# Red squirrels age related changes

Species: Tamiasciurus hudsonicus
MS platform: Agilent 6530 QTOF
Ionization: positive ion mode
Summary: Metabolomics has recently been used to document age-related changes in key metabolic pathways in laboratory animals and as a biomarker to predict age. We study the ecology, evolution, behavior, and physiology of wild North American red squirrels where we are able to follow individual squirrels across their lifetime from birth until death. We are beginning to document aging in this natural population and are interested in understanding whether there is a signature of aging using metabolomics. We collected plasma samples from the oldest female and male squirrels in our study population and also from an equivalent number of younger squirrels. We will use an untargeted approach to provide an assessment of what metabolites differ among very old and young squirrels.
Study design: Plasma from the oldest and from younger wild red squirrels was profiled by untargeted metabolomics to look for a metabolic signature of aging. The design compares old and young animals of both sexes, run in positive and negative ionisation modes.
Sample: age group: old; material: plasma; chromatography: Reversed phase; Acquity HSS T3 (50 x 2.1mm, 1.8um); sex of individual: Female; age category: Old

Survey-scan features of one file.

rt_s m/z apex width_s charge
441 132.102 1.6e4 5 1
441 127.047 5.4e3 5 -
446 215.126 9.7e3 5 -
447 287.161 6.4e3 5 -
448 128.071 1.6e4 5 1
448 264.158 4.6e3 6 -
450 181.084 6.8e3 5 -
451 347.126 4.4e3 5 -
454 283.133 1.8e4 5 1
454 329.141 1.2e4 5 1
454 311.130 6.7e3 5 1
454 206.082 7.6e3 6 -
454 228.065 5.0e3 6 -
455 215.127 4.5e3 11 -
460 291.101 5.4e3 7 1
461 167.070 9.1e3 5 1
461 291.099 5.0e3 6 1
461 241.106 4.4e3 5 -
465 377.147 1.3e4 4 1
466 421.234 4.2e3 5 1
468 181.084 5.5e3 5 -
469 147.058 1.5e4 5 1
469 146.061 6.5e3 5 -
470 362.242 5.4e3 6 -
473 170.117 9.2e3 5 -
473 162.092 5.1e3 5 -
473 230.080 2.4e4 5 1
473 210.110 1.2e4 5 1
473 166.087 7.1e3 5 -
473 188.128 5.5e3 5 -
475 186.112 3.8e3 6 -
476 241.104 1.9e4 11 -
476 169.085 5.4e3 11 -
480 137.059 6.2e3 10 -
481 319.079 8.0e3 6 1
482 517.767 6.7e3 5 2
483 407.217 1.0e4 5 1
484 388.251 1.0e4 5 1
484 286.212 6.0e3 4 1
484 393.209 2.5e4 4 1
484 371.226 8.7e3 4 1
485 347.125 6.5e3 5 1
485 564.309 3.9e3 5 1
486 274.176 2.1e4 6 1
487 269.091 1.4e4 5 1
490 195.113 5.0e3 5 1
491 186.112 5.5e3 6 -
492 215.176 5.7e3 5 -
499 523.181 5.6e3 4 1
499 158.043 4.8e3 5 -
502 266.139 1.0e4 5 -
503 344.207 7.4e3 5 1
504 599.195 7.8e3 4 1
504 388.191 4.6e3 33 -
505 204.123 9.1e3 6 -
505 370.180 7.7e3 34 -
505 226.106 8.6e3 9 -
506 428.205 4.0e3 5 1
507 252.159 7.2e3 6 -
508 171.101 8.5e3 5 1
508 111.081 5.5e3 5 -
508 213.045 4.9e3 6 -
508 192.123 4.6e3 5 -
508 139.076 4.4e3 6 -
508 387.133 4.4e3 4 -
508 175.097 1.3e4 6 1
508 83.086 6.6e3 6 1
508 127.539 6.1e3 6 -
509 267.156 5.5e3 4 -
513 610.798 4.3e3 4 2
515 176.071 1.1e4 5 -
515 126.977 4.5e3 43 -
517 195.064 1.4e4 4 -
517 155.071 9.9e3 5 -
517 314.196 4.5e3 6 -
518 541.205 1.4e4 4 1
518 434.193 1.1e4 4 1
518 466.212 5.3e3 3 -
519 412.210 1.8e4 7 1
519 255.127 4.0e3 4 -
520 385.107 7.2e3 5 1
520 237.126 4.9e3 6 -
520 747.210 4.5e3 6 1
520 265.124 2.4e4 6 1
520 539.193 2.0e4 5 2
520 366.127 1.9e4 7 2
520 299.165 1.2e4 5 1
520 301.146 7.7e3 5 -
520 297.148 7.6e3 5 -
520 347.150 7.1e3 5 1
520 386.636 7.1e3 6 2
520 371.148 5.9e3 4 -
520 885.334 5.8e3 4 2
520 221.132 5.5e3 5 -
520 737.255 3.9e3 6 1
521 265.123 2.3e4 6 1
521 203.079 4.9e3 9 2
521 183.068 4.6e3 7 2
521 141.091 5.0e3 10 -
522 234.079 1.0e4 9 -
